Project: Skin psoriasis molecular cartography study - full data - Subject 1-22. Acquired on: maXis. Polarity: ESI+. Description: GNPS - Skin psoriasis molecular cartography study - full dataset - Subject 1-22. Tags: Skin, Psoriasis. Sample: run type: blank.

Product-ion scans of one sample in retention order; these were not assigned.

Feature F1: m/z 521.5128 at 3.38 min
Peak m/z | 480.4814 | 453.9389 | 186.9899 | 150.9704 | 319.9337 | 236.9561 | 299.9301 | 250.9092 | 456.9541 | 507.4915 | 321.9415 | 326.9294 | 433.9452 | 223.8873
Abundance | 1.00 | 0.90 | 0.82 | 0.68 | 0.61 | 0.57 | 0.53 | 0.50 | 0.47 | 0.45 | 0.41 | 0.38 | 0.38 | 0.37

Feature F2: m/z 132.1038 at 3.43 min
Peak m/z | 132.1023 | 86.0983 | 122.0130 | 88.4518
Abundance | 1.00 | 0.49 | 0.06 | 0.02

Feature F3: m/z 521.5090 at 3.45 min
Peak m/z | 498.5132 | 480.4780 | 507.4907 | 321.9314 | 498.9901 | 342.9248 | 453.9511 | 299.9361 | 320.9150 | 451.9515 | 511.2437 | 433.9507 | 503.3119 | 246.9206
Abundance | 1.00 | 0.99 | 0.93 | 0.79 | 0.73 | 0.51 | 0.47 | 0.41 | 0.39 | 0.38 | 0.38 | 0.35 | 0.35 | 0.32

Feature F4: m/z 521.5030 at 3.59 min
Peak m/z | 498.5021 | 480.4730 | 433.9481 | 454.9383 | 507.5005 | 230.9252 | 267.0211 | 451.9704 | 518.9986 | 236.9612 | 227.9225 | 431.9548 | 149.0224 | 245.9350
Abundance | 1.00 | 0.49 | 0.45 | 0.42 | 0.40 | 0.33 | 0.32 | 0.30 | 0.30 | 0.29 | 0.27 | 0.27 | 0.26 | 0.26

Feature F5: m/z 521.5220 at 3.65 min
Peak m/z | 507.5038 | 498.5013 | 229.9249 | 247.9297 | 433.9436 | 480.4804 | 508.0239 | 234.9343 | 341.9446 | 246.9302 | 320.9078 | 321.9284 | 516.9891 | 377.8821
Abundance | 1.00 | 0.94 | 0.38 | 0.34 | 0.33 | 0.28 | 0.24 | 0.24 | 0.23 | 0.23 | 0.23 | 0.22 | 0.22 | 0.21

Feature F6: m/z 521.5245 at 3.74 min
Peak m/z | 480.4873 | 507.4963 | 321.9300 | 434.9515 | 227.8864 | 247.9300 | 95.0101 | 341.9312 | 480.9832 | 132.0997 | 454.9488 | 229.9204 | 320.9258 | 498.5069
Abundance | 1.00 | 0.80 | 0.41 | 0.33 | 0.29 | 0.29 | 0.26 | 0.26 | 0.26 | 0.26 | 0.25 | 0.25 | 0.25 | 0.22

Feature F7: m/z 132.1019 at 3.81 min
Peak m/z | 132.1014 | 86.0965
Abundance | 1.00 | 0.15

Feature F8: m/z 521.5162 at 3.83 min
Peak m/z | 507.4996 | 498.4975 | 453.9453 | 95.0102 | 258.9641 | 508.0022 | 499.0091 | 510.0011 | 481.0015 | 431.9579 | 363.3336 | 433.9355 | 418.9096 | 232.9187
Abundance | 1.00 | 0.94 | 0.58 | 0.50 | 0.46 | 0.43 | 0.43 | 0.38 | 0.34 | 0.33 | 0.33 | 0.32 | 0.29 | 0.29

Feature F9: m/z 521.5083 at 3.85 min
Peak m/z | 480.4867 | 498.4897 | 507.5083 | 229.9208 | 306.8698 | 398.8601 | 395.4773 | 95.0082 | 454.9192 | 320.9201 | 270.9389 | 170.9448 | 342.9198 | 431.9452
Abundance | 1.00 | 0.71 | 0.71 | 0.32 | 0.31 | 0.30 | 0.28 | 0.25 | 0.24 | 0.24 | 0.24 | 0.23 | 0.22 | 0.22

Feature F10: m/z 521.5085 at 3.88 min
Peak m/z | 507.4958 | 498.5066 | 250.9140 | 95.0103 | 229.9193 | 321.9301 | 320.9098 | 247.9445 | 281.8861 | 321.8907 | 304.9219 | 299.9125 | 278.1413 | 507.9979
Abundance | 1.00 | 0.86 | 0.55 | 0.52 | 0.46 | 0.37 | 0.31 | 0.28 | 0.23 | 0.22 | 0.20 | 0.20 | 0.20 | 0.20

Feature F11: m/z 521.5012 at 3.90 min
Peak m/z | 453.9547 | 498.4982 | 507.4939 | 442.4965 | 424.4785 | 175.9899 | 480.4761 | 170.9862 | 339.9341 | 312.9612 | 250.9115 | 489.4935 | 229.9162 | 472.9445
Abundance | 1.00 | 0.92 | 0.84 | 0.66 | 0.62 | 0.52 | 0.49 | 0.40 | 0.40 | 0.34 | 0.32 | 0.32 | 0.31 | 0.31

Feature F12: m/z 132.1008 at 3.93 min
Peak m/z | 132.1010 | 86.0937
Abundance | 1.00 | 0.12

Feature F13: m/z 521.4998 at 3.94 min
Peak m/z | 480.4800 | 507.4968 | 321.9295 | 454.9281 | 498.4890 | 248.9194 | 95.0140 | 320.9828 | 229.9195 | 297.9025 | 518.9900 | 312.9618 | 518.3341 | 175.9851
Abundance | 1.00 | 0.76 | 0.71 | 0.61 | 0.56 | 0.51 | 0.49 | 0.48 | 0.48 | 0.47 | 0.44 | 0.42 | 0.42 | 0.41

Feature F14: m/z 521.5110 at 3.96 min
Peak m/z | 507.5095 | 498.4843 | 433.9397 | 453.9557 | 236.9609 | 132.1077 | 321.9312 | 257.9165 | 249.0164 | 480.4708 | 339.0602 | 229.9193 | 250.9190 | 359.9566
Abundance | 1.00 | 0.66 | 0.55 | 0.55 | 0.27 | 0.25 | 0.23 | 0.22 | 0.22 | 0.21 | 0.20 | 0.19 | 0.19 | 0.19

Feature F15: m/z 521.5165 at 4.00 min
Peak m/z | 507.5009 | 498.4985 | 454.9297 | 321.9235 | 451.4798 | 433.9455 | 258.9651 | 498.9939 | 229.9247 | 499.4806 | 248.9945 | 403.3094 | 509.9995 | 480.9953
Abundance | 1.00 | 0.88 | 0.66 | 0.56 | 0.52 | 0.46 | 0.36 | 0.36 | 0.33 | 0.33 | 0.33 | 0.33 | 0.33 | 0.31

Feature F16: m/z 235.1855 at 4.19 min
Peak m/z | 235.1823 | 86.0963 | 229.9907 | 101.0611 | 166.0802 | 192.0672 | 192.1157 | 218.1145 | 216.9702 | 194.9844 | 217.1300
Abundance | 1.00 | 0.18 | 0.05 | 0.04 | 0.04 | 0.03 | 0.03 | 0.03 | 0.03 | 0.02 | 0.01

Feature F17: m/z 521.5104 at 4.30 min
Peak m/z | 507.4906 | 498.4863 | 321.9317 | 433.9464 | 424.4808 | 342.9378 | 250.9161 | 330.9651 | 249.8943 | 412.8768 | 377.8871 | 320.9055 | 404.4976 | 454.9045
Abundance | 1.00 | 0.85 | 0.52 | 0.46 | 0.45 | 0.38 | 0.37 | 0.37 | 0.36 | 0.33 | 0.32 | 0.31 | 0.31 | 0.30

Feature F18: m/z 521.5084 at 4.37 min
Peak m/z | 498.4888 | 480.9833 | 319.9298 | 480.4924 | 507.5187 | 246.9207 | 499.9981 | 340.9284 | 250.9103 | 262.1446 | 346.9843 | 507.4336 | 481.4748 | 453.9639
Abundance | 1.00 | 0.59 | 0.58 | 0.57 | 0.51 | 0.47 | 0.44 | 0.38 | 0.36 | 0.36 | 0.36 | 0.36 | 0.35 | 0.34

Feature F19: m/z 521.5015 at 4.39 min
Peak m/z | 433.9559 | 321.9312 | 229.9165 | 232.9236 | 451.4891 | 357.8775 | 250.9130 | 453.9439 | 454.9381 | 480.4957 | 509.9054 | 247.9320 | 498.9959 | 516.5012
Abundance | 1.00 | 0.74 | 0.71 | 0.47 | 0.44 | 0.43 | 0.43 | 0.42 | 0.42 | 0.38 | 0.38 | 0.36 | 0.36 | 0.36

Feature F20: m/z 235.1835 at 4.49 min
Peak m/z | 86.0934 | 99.9862 | 192.9323 | 186.2141 | 217.1076 | 194.0345
Abundance | 1.00 | 0.48 | 0.48 | 0.35 | 0.21 | 0.19

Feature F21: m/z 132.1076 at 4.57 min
Peak m/z | 86.0965 | 130.0831
Abundance | 1.00 | 0.06

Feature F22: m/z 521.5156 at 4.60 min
Peak m/z | 498.4970 | 321.9300 | 250.9222 | 274.9107 | 324.9482 | 395.4869 | 229.9177 | 317.9496 | 507.5155 | 187.9465 | 320.9332 | 497.0093 | 256.9690 | 290.9271
Abundance | 1.00 | 0.69 | 0.62 | 0.56 | 0.52 | 0.49 | 0.48 | 0.45 | 0.45 | 0.44 | 0.44 | 0.44 | 0.41 | 0.40

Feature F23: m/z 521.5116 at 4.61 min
Peak m/z | 299.9210 | 247.9272 | 498.4824 | 321.9334 | 395.9883 | 507.4960 | 510.4926 | 298.9168 | 95.0093 | 339.9546 | 250.9120 | 261.9674 | 155.9853 | 289.0126
Abundance | 1.00 | 0.93 | 0.87 | 0.75 | 0.75 | 0.75 | 0.70 | 0.65 | 0.64 | 0.57 | 0.55 | 0.51 | 0.49 | 0.48

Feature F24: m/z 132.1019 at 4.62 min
Peak m/z | 132.1028 | 86.0954
Abundance | 1.00 | 0.42

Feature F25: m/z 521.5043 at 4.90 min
Peak m/z | 507.4951 | 453.9377 | 285.8723 | 454.9310 | 480.9984 | 320.9224 | 377.8941 | 480.5010 | 129.1071 | 433.9361 | 431.9484 | 517.0035 | 424.4786 | 432.1415
Abundance | 1.00 | 0.56 | 0.39 | 0.38 | 0.36 | 0.28 | 0.27 | 0.25 | 0.25 | 0.24 | 0.22 | 0.22 | 0.22 | 0.22

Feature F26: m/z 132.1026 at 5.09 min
Peak m/z | 132.1021 | 86.0972
Abundance | 1.00 | 0.34

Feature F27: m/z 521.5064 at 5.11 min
Peak m/z | 499.0000 | 498.5009 | 480.4825 | 236.9524 | 247.9343 | 295.2137 | 424.4996 | 340.9388 | 229.9215 | 230.9181 | 236.0044 | 357.8877 | 95.0120 | 454.9277
Abundance | 1.00 | 0.90 | 0.89 | 0.80 | 0.69 | 0.68 | 0.68 | 0.63 | 0.62 | 0.62 | 0.62 | 0.61 | 0.60 | 0.60

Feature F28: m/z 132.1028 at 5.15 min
Peak m/z | 132.1024 | 86.0959 | 86.4041
Abundance | 1.00 | 0.11 | 0.06

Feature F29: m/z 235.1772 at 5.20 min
Peak m/z | 86.0949 | 107.0837 | 105.0685
Abundance | 1.00 | 0.27 | 0.24

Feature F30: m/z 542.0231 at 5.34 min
Peak m/z | 507.4997 | 433.9365 | 454.9319 | 510.0246 | 256.9612 | 413.9181 | 453.9514 | 321.9503 | 497.0171 | 206.9952 | 498.4985 | 480.5049 | 339.9314 | 383.2015
Abundance | 1.00 | 0.52 | 0.48 | 0.35 | 0.32 | 0.30 | 0.29 | 0.28 | 0.28 | 0.27 | 0.26 | 0.24 | 0.23 | 0.23

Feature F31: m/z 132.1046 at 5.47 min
Peak m/z | 132.1019 | 86.0986 | 116.0324
Abundance | 1.00 | 0.42 | 0.24

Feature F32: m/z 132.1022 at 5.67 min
Peak m/z | 132.1041 | 86.0962 | 113.9672
Abundance | 1.00 | 0.42 | 0.10

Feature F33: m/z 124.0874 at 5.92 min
Peak m/z | 124.0877 | 123.0684 | 124.0386
Abundance | 1.00 | 0.14 | 0.09

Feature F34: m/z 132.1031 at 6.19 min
Peak m/z | 132.1001 | 86.0958
Abundance | 1.00 | 0.34

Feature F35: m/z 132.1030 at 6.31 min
Peak m/z | 132.1029 | 86.0973 | 113.0665 | 114.0544
Abundance | 1.00 | 0.32 | 0.12 | 0.11

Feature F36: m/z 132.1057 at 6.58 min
Peak m/z | 132.1040 | 86.0966 | 87.1011
Abundance | 1.00 | 0.19 | 0.16

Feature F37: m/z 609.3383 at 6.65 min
Peak m/z | 609.3465 | 101.0944 | 232.2115 | 257.2147 | 296.2656 | 335.1874 | 199.0967 | 440.2588 | 253.1033 | 324.3293 | 391.1918 | 385.1758 | 269.1318 | 349.0421
Abundance | 1.00 | 0.09 | 0.08 | 0.08 | 0.07 | 0.07 | 0.07 | 0.07 | 0.06 | 0.06 | 0.06 | 0.06 | 0.06 | 0.05

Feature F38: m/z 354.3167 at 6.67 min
Peak m/z | 354.3183 | 331.3005 | 313.2916 | 332.3050 | 117.0725 | 314.2970 | 147.0853 | 95.0150 | 251.1288 | 270.2609 | 93.0378 | 181.2005
Abundance | 1.00 | 0.88 | 0.24 | 0.17 | 0.16 | 0.08 | 0.05 | 0.05 | 0.04 | 0.04 | 0.04 | 0.04

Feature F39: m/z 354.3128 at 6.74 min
Peak m/z | 354.3173 | 331.3018 | 313.2935 | 332.3051 | 333.2989 | 145.1040 | 349.3136 | 103.0575 | 350.3204 | 229.2027 | 314.2922 | 99.0073 | 251.1284 | 183.1543
Abundance | 1.00 | 0.71 | 0.21 | 0.20 | 0.15 | 0.12 | 0.11 | 0.10 | 0.08 | 0.07 | 0.07 | 0.07 | 0.06 | 0.06

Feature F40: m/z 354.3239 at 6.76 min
Peak m/z | 331.3022 | 354.3197 | 313.2941 | 349.3063 | 96.0156 | 332.3067 | 99.0642 | 115.0618 | 296.1510 | 251.2715 | 111.0621 | 191.0986 | 336.2990 | 113.0776
Abundance | 1.00 | 0.98 | 0.20 | 0.17 | 0.14 | 0.12 | 0.10 | 0.07 | 0.07 | 0.06 | 0.06 | 0.06 | 0.06 | 0.05

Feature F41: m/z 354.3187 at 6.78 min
Peak m/z | 331.3009 | 354.3172 | 313.2926 | 332.3080 | 314.2882 | 131.0859 | 349.3163 | 203.1299 | 97.1026 | 147.0827 | 201.1578 | 111.1190 | 263.2305 | 110.1061
Abundance | 1.00 | 0.83 | 0.29 | 0.18 | 0.12 | 0.11 | 0.10 | 0.06 | 0.06 | 0.05 | 0.05 | 0.05 | 0.05 | 0.04

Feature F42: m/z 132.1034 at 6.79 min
Peak m/z | 132.1020 | 86.0971
Abundance | 1.00 | 0.23

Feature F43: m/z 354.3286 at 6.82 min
Peak m/z | 331.3056 | 332.3028 | 313.2889 | 99.0612 | 349.3162 | 147.0798 | 314.2964 | 130.0789 | 211.0452 | 133.0862 | 131.0881 | 333.3020 | 183.2111 | 267.1184
Abundance | 1.00 | 0.20 | 0.20 | 0.10 | 0.08 | 0.07 | 0.07 | 0.05 | 0.05 | 0.05 | 0.05 | 0.04 | 0.04 | 0.04

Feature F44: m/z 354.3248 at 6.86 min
Peak m/z | 331.2991 | 332.2996 | 313.2932 | 117.0745 | 99.0620 | 349.3230 | 333.2984 | 75.0265 | 275.2688 | 251.0081 | 139.1421 | 252.0898 | 100.0626 | 169.0354
Abundance | 1.00 | 0.28 | 0.17 | 0.13 | 0.07 | 0.07 | 0.06 | 0.05 | 0.05 | 0.05 | 0.04 | 0.04 | 0.04 | 0.04

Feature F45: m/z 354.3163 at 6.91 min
Peak m/z | 331.3026 | 354.3180 | 313.2907 | 332.3051 | 333.3085 | 349.3139 | 149.0910 | 329.2855 | 350.3183 | 113.0800 | 147.0786 | 337.2570 | 351.3336 | 309.3333
Abundance | 1.00 | 0.72 | 0.21 | 0.16 | 0.10 | 0.08 | 0.07 | 0.06 | 0.05 | 0.05 | 0.05 | 0.05 | 0.04 | 0.04

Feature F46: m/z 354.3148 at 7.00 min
Peak m/z | 331.3018 | 332.3057 | 349.3146 | 313.2874 | 117.0717 | 230.1368 | 333.3082 | 113.0791 | 131.0887 | 217.1237 | 97.0487 | 211.0530 | 129.0728 | 156.0824
Abundance | 1.00 | 0.46 | 0.28 | 0.13 | 0.11 | 0.11 | 0.11 | 0.10 | 0.10 | 0.08 | 0.08 | 0.07 | 0.07 | 0.06

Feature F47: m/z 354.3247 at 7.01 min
Peak m/z | 331.3029 | 332.3026 | 313.2851 | 131.0919 | 99.0630 | 333.3016 | 295.2841 | 147.0840 | 349.3063 | 235.2060 | 324.3325 | 233.0885 | 181.1982 | 191.1455
Abundance | 1.00 | 0.26 | 0.14 | 0.12 | 0.08 | 0.06 | 0.06 | 0.06 | 0.06 | 0.05 | 0.05 | 0.05 | 0.05 | 0.05

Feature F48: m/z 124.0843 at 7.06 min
Peak m/z | 124.0872 | 124.0404 | 123.0927 | 124.2595
Abundance | 1.00 | 0.19 | 0.14 | 0.02

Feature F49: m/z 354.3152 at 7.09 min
Peak m/z | 331.3031 | 354.3186 | 313.2911 | 332.3114 | 333.3021 | 349.3134 | 131.0872 | 107.0526 | 111.0625 | 314.2990 | 283.8978 | 103.0549 | 293.1731 | 345.2143
Abundance | 1.00 | 0.52 | 0.16 | 0.15 | 0.09 | 0.08 | 0.07 | 0.07 | 0.07 | 0.06 | 0.05 | 0.05 | 0.04 | 0.04

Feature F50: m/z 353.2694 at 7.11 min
Peak m/z | 331.3018 | 353.2658 | 332.3099 | 313.2889 | 123.0839 | 255.1483 | 79.0194 | 135.0869 | 217.1964 | 117.0753 | 257.2286 | 260.1997 | 314.2932 | 349.3113
Abundance | 1.00 | 0.29 | 0.28 | 0.13 | 0.10 | 0.05 | 0.05 | 0.05 | 0.04 | 0.04 | 0.04 | 0.04 | 0.04 | 0.04

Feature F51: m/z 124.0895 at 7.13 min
Peak m/z | 124.0882 | 114.9725
Abundance | 1.00 | 0.07

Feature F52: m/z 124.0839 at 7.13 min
Peak m/z | 124.0882 | 124.0374 | 123.0915 | 124.4856
Abundance | 1.00 | 0.13 | 0.05 | 0.02

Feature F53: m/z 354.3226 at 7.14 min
Peak m/z | 331.2989 | 354.3189 | 313.2883 | 332.3026 | 95.0153 | 349.3080 | 104.0649 | 283.2436 | 131.0870 | 97.0461 | 338.3444 | 295.2740 | 335.2706 | 171.0107
Abundance | 1.00 | 0.97 | 0.32 | 0.19 | 0.13 | 0.09 | 0.07 | 0.07 | 0.06 | 0.05 | 0.05 | 0.05 | 0.05 | 0.05

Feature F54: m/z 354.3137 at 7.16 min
Peak m/z | 331.3026 | 313.2922 | 349.3167 | 332.3028 | 131.0915 | 99.0636 | 149.0991 | 97.1026 | 333.3034 | 117.0684 | 101.0418 | 237.1082 | 314.3025
Abundance | 1.00 | 0.25 | 0.13 | 0.11 | 0.11 | 0.10 | 0.08 | 0.06 | 0.05 | 0.05 | 0.05 | 0.05 | 0.04

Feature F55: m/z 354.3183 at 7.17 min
Peak m/z | 354.3148 | 331.3031 | 332.3057 | 313.2929 | 349.3120 | 111.1130 | 117.0733 | 165.1600 | 89.0450 | 95.0158 | 97.1039 | 127.1488
Abundance | 1.00 | 0.89 | 0.20 | 0.12 | 0.10 | 0.06 | 0.06 | 0.04 | 0.04 | 0.04 | 0.04 | 0.04

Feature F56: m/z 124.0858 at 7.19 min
Peak m/z | 124.0876 | 82.0242
Abundance | 1.00 | 0.05

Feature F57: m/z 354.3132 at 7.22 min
Peak m/z | 354.3171 | 331.3015 | 313.2908 | 332.3113 | 314.2957 | 349.3159 | 350.3177 | 131.0905 | 147.0853 | 117.0730 | 95.0858 | 315.3004 | 101.0580 | 296.1593
Abundance | 1.00 | 0.70 | 0.27 | 0.24 | 0.16 | 0.09 | 0.08 | 0.06 | 0.06 | 0.06 | 0.05 | 0.05 | 0.04 | 0.04

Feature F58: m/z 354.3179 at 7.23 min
Peak m/z | 331.3029 | 354.3191 | 332.3022 | 313.2894 | 349.3079 | 99.0614 | 333.3017 | 314.2898
Abundance | 1.00 | 0.74 | 0.20 | 0.13 | 0.09 | 0.06 | 0.05 | 0.05

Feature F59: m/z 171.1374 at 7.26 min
Peak m/z | 171.1396 | 171.0891 | 171.0621
Abundance | 1.00 | 0.11 | 0.08

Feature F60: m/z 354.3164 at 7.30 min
Peak m/z | 331.3011 | 354.3178 | 332.3086 | 313.2927 | 349.3116 | 131.0890 | 117.0769 | 230.1414 | 95.0162 | 118.0784 | 97.1027 | 99.0624
Abundance | 1.00 | 0.96 | 0.29 | 0.28 | 0.13 | 0.07 | 0.07 | 0.06 | 0.05 | 0.05 | 0.05 | 0.04

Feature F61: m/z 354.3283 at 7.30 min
Peak m/z | 331.3043 | 313.2907 | 332.3056 | 131.0885 | 349.3145 | 333.3119 | 314.2968 | 113.0780 | 118.0773 | 295.2776 | 223.1015
Abundance | 1.00 | 0.21 | 0.17 | 0.13 | 0.11 | 0.08 | 0.06 | 0.06 | 0.05 | 0.05 | 0.04

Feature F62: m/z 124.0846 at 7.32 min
Peak m/z | 124.0871 | 81.0721 | 107.0627
Abundance | 1.00 | 0.04 | 0.03

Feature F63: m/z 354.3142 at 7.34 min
Peak m/z | 354.3191 | 331.3014 | 332.3028 | 313.2908 | 121.0692 | 131.0887 | 350.3163 | 333.3035 | 314.2956 | 147.0840 | 349.3087 | 257.2386 | 181.2079 | 113.0717
Abundance | 1.00 | 0.96 | 0.45 | 0.18 | 0.07 | 0.07 | 0.06 | 0.06 | 0.05 | 0.04 | 0.04 | 0.04 | 0.04 | 0.04

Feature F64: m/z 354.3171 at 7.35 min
Peak m/z | 354.3188 | 331.3020 | 313.2951 | 332.3045 | 95.0157 | 333.3089 | 131.0894 | 349.3120 | 147.0842 | 117.0710 | 77.0083
Abundance | 1.00 | 0.94 | 0.26 | 0.16 | 0.13 | 0.11 | 0.07 | 0.06 | 0.06 | 0.05 | 0.04

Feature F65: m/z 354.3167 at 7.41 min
Peak m/z | 331.3019 | 354.3194 | 332.3074 | 313.2923 | 349.3168 | 350.3153 | 131.0886
Abundance | 1.00 | 0.90 | 0.31 | 0.18 | 0.06 | 0.05 | 0.04

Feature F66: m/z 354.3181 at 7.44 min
Peak m/z | 331.3017 | 354.3196 | 332.3047 | 313.2944 | 349.3210 | 99.0640 | 333.3031 | 295.2786 | 121.0651 | 77.0056
Abundance | 1.00 | 0.86 | 0.30 | 0.21 | 0.11 | 0.10 | 0.06 | 0.05 | 0.04 | 0.04

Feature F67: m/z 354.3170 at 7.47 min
Peak m/z | 331.3029 | 354.3190 | 332.3076 | 131.0906 | 313.2938 | 99.0648 | 101.0442 | 314.2881 | 333.3033 | 95.0176
Abundance | 1.00 | 0.77 | 0.29 | 0.10 | 0.10 | 0.09 | 0.06 | 0.06 | 0.05 | 0.04

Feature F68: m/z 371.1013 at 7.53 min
Peak m/z | 355.0684 | 369.2927 | 371.0984 | 285.0065 | 267.0012 | 356.0790 | 369.2218 | 369.4257 | 303.0173 | 299.0639 | 268.9824 | 277.1431 | 286.0194 | 351.3029
Abundance | 1.00 | 0.38 | 0.35 | 0.33 | 0.29 | 0.20 | 0.18 | 0.17 | 0.16 | 0.14 | 0.14 | 0.14 | 0.13 | 0.12

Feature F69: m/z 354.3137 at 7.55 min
Peak m/z | 331.3028 | 354.3166 | 332.3087 | 313.2926 | 131.0856 | 147.0858 | 117.0727 | 113.0780 | 314.2951 | 333.3056 | 349.3126 | 95.0156 | 97.0483
Abundance | 1.00 | 0.80 | 0.16 | 0.13 | 0.07 | 0.06 | 0.06 | 0.06 | 0.05 | 0.05 | 0.04 | 0.04 | 0.04

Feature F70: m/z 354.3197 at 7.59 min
Peak m/z | 331.3025 | 354.3185 | 332.3091 | 313.2906 | 99.0628 | 333.3001 | 349.3142 | 131.0886 | 117.0727 | 314.2914 | 113.0774
Abundance | 1.00 | 0.88 | 0.31 | 0.24 | 0.09 | 0.09 | 0.08 | 0.07 | 0.07 | 0.05 | 0.05

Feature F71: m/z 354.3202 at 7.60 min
Peak m/z | 354.3169 | 331.3024 | 332.3035 | 313.2923 | 131.0902 | 349.3136 | 95.0148 | 314.2935 | 350.3079 | 149.0985
Abundance | 1.00 | 0.99 | 0.30 | 0.25 | 0.13 | 0.09 | 0.07 | 0.06 | 0.06 | 0.05

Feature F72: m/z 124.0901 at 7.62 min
Peak m/z | 124.0872 | 124.0380 | 123.0931
Abundance | 1.00 | 0.11 | 0.05

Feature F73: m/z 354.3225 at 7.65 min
Peak m/z | 331.3012 | 354.3200 | 313.2920 | 332.3068 | 333.3037 | 349.3138 | 314.2903 | 99.0607 | 131.0893 | 97.1035 | 147.0792 | 117.0731 | 132.0928 | 136.0765
Abundance | 1.00 | 0.91 | 0.25 | 0.22 | 0.10 | 0.09 | 0.08 | 0.08 | 0.08 | 0.06 | 0.06 | 0.05 | 0.04 | 0.04

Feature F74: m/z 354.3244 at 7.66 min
Peak m/z | 331.3029 | 332.3050 | 313.2938 | 314.2934 | 349.3127
Abundance | 1.00 | 0.37 | 0.16 | 0.08 | 0.05

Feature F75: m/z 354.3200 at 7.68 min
Peak m/z | 354.3175 | 331.3014 | 332.3041 | 313.2895 | 117.0750 | 333.3138 | 349.3131 | 147.0834 | 314.2986
Abundance | 1.00 | 0.97 | 0.30 | 0.11 | 0.05 | 0.05 | 0.04 | 0.04 | 0.04

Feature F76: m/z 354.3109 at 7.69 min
Peak m/z | 331.3038 | 313.2924 | 332.3103 | 117.0732 | 314.2975 | 349.3099 | 131.0856 | 113.0762 | 135.0836 | 350.3179 | 97.0479 | 95.0168 | 145.1048 | 141.1128
Abundance | 1.00 | 0.30 | 0.29 | 0.09 | 0.09 | 0.09 | 0.07 | 0.07 | 0.07 | 0.06 | 0.06 | 0.05 | 0.04 | 0.04

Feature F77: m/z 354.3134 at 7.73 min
Peak m/z | 331.3021 | 354.3184 | 332.3044 | 313.2915 | 349.3130 | 314.2975 | 113.0802 | 95.0163 | 333.2934
Abundance | 1.00 | 0.91 | 0.26 | 0.19 | 0.08 | 0.05 | 0.05 | 0.04 | 0.04

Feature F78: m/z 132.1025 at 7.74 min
Peak m/z | 132.1017 | 86.0962
Abundance | 1.00 | 0.22

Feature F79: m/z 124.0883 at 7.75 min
Peak m/z | 124.0874 | 123.0882 | 124.0379 | 124.1696 | 124.3661
Abundance | 1.00 | 0.12 | 0.06 | 0.02 | 0.01

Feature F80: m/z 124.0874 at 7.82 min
Peak m/z | 124.0871 | 123.0932 | 124.0377 | 124.1158
Abundance | 1.00 | 0.11 | 0.04 | 0.01

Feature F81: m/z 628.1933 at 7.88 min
Peak m/z | 371.1011 | 355.0700 | 372.0984 | 223.0635 | 445.1181 | 297.0801 | 373.1008 | 299.0608 | 286.0091 | 359.0247 | 446.1149 | 285.0092 | 225.0492 | 625.0555
Abundance | 1.00 | 0.56 | 0.53 | 0.52 | 0.40 | 0.34 | 0.33 | 0.31 | 0.27 | 0.26 | 0.22 | 0.20 | 0.18 | 0.17

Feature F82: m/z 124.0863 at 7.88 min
Peak m/z | 124.0872 | 124.0386 | 123.0853
Abundance | 1.00 | 0.11 | 0.03

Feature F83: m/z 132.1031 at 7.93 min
Peak m/z | 132.0996 | 86.1028 | 121.9658 | 87.0956 | 103.9526
Abundance | 1.00 | 0.15 | 0.12 | 0.11 | 0.10

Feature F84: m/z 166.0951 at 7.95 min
Peak m/z | 124.0882 | 151.0109 | 120.0835 | 109.1021 | 148.0894
Abundance | 1.00 | 0.51 | 0.35 | 0.27 | 0.11

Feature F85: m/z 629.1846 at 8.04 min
Peak m/z | 371.1007 | 355.0687 | 223.0646 | 372.1016 | 299.0602 | 285.0101 | 445.1194 | 373.0980 | 356.0730 | 297.0826 | 225.0424 | 281.0504 | 357.0680 | 300.0699
Abundance | 1.00 | 0.66 | 0.43 | 0.38 | 0.35 | 0.32 | 0.30 | 0.29 | 0.20 | 0.20 | 0.15 | 0.14 | 0.12 | 0.10

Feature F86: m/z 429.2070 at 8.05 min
Peak m/z | 429.2089 | 317.0822 | 427.3930 | 324.3295 | 204.9584 | 427.2306 | 318.0821 | 393.3093 | 209.0838 | 245.2268 | 125.1370 | 201.1567 | 139.0361 | 325.3193
Abundance | 1.00 | 0.12 | 0.08 | 0.05 | 0.03 | 0.03 | 0.03 | 0.03 | 0.03 | 0.03 | 0.03 | 0.03 | 0.02 | 0.02

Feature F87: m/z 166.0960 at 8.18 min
Peak m/z | 166.0977 | 124.0860 | 125.0949 | 139.0652
Abundance | 1.00 | 0.29 | 0.09 | 0.06

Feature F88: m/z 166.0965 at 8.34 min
Peak m/z | 166.0988 | 124.0866 | 148.0862 | 80.9506 | 125.0693
Abundance | 1.00 | 0.36 | 0.07 | 0.04 | 0.03

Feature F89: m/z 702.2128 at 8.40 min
Peak m/z | 371.1004 | 355.0711 | 372.1045 | 429.0891 | 299.0667 | 445.1200 | 223.0647 | 359.0291 | 373.0990 | 297.0834 | 446.1224 | 285.0078 | 356.0663 | 267.0020
Abundance | 1.00 | 0.71 | 0.67 | 0.53 | 0.44 | 0.43 | 0.35 | 0.32 | 0.23 | 0.21 | 0.20 | 0.17 | 0.15 | 0.15

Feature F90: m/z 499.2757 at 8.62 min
Peak m/z | 499.2755 | 497.3839 | 192.9466 | 256.0581 | 165.0557 | 307.1834 | 439.2305 | 319.8041 | 396.9992 | 475.4049 | 482.4291 | 95.0805 | 496.3472 | 367.1671
Abundance | 1.00 | 0.29 | 0.22 | 0.19 | 0.17 | 0.17 | 0.16 | 0.16 | 0.15 | 0.15 | 0.15 | 0.15 | 0.15 | 0.14

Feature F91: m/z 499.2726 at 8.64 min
Peak m/z | 499.2745 | 329.1587 | 333.1447 | 465.2998 | 253.1396 | 497.2194 | 269.1142 | 209.1161 | 109.0731 | 121.0136 | 497.3610 | 497.3859 | 168.0377 | 283.1157
Abundance | 1.00 | 0.12 | 0.10 | 0.10 | 0.10 | 0.09 | 0.09 | 0.09 | 0.08 | 0.08 | 0.08 | 0.08 | 0.08 | 0.08
